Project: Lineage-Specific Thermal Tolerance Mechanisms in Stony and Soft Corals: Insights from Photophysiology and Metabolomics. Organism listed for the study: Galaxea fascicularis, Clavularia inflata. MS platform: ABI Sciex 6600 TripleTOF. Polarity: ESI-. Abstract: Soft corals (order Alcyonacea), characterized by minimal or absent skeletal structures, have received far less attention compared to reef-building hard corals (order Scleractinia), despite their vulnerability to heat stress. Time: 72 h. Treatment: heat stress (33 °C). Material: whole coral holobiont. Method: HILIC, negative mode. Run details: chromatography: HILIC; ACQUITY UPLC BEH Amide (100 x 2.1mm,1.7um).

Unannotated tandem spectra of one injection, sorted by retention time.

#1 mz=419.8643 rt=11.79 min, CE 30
59.011  141
61.989  492
116.928  501
142.929  56
146.962  1000
194.896  237
258.908  493
334.897  187
383.846  358

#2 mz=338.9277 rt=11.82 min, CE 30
59.015  244
61.988  1000
119.939  232
143.079  253
183.008  286
219.084  157
249.980  335
255.232  423
258.874  170
265.149  86
276.878  88
276.892  352

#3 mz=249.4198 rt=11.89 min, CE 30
248.978  1000

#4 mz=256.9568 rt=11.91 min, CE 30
61.987  281
116.928  514
176.926  569
196.906  1000
214.913  209
220.861  212
238.942  294
238.960  331

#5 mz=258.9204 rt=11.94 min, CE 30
59.012  247
61.990  120
66.009  105
94.979  659
96.953  254
100.940  194
116.923  165
116.930  209
174.026  340
180.941  347
214.910  378
214.925  354
240.892  600
240.911  950
240.933  300
240.948  1000
240.981  100
243.296  502
245.738  303
245.786  404

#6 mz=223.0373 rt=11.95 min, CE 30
41.004  56
41.999  229
56.997  100
59.014  627
59.970  273
61.989  503
66.002  107
71.019  74
74.990  477
96.961  174
98.953  417
115.925  142
123.016  245
137.987  311
138.911  1000
138.941  175
138.953  104
145.028  730
149.007  868
160.900  364
206.985  63
206.999  277

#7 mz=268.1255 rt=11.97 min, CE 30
41.998  131
57.039  37
59.013  38
59.018  56
61.989  970
78.959  255
84.045  62
96.960  120
98.954  1000
101.971  173
112.040  78
119.021  27
124.038  150
125.073  82
126.056  292
138.051  57
143.005  117
154.088  121
172.142  76
179.106  229
184.036  137
218.170  181
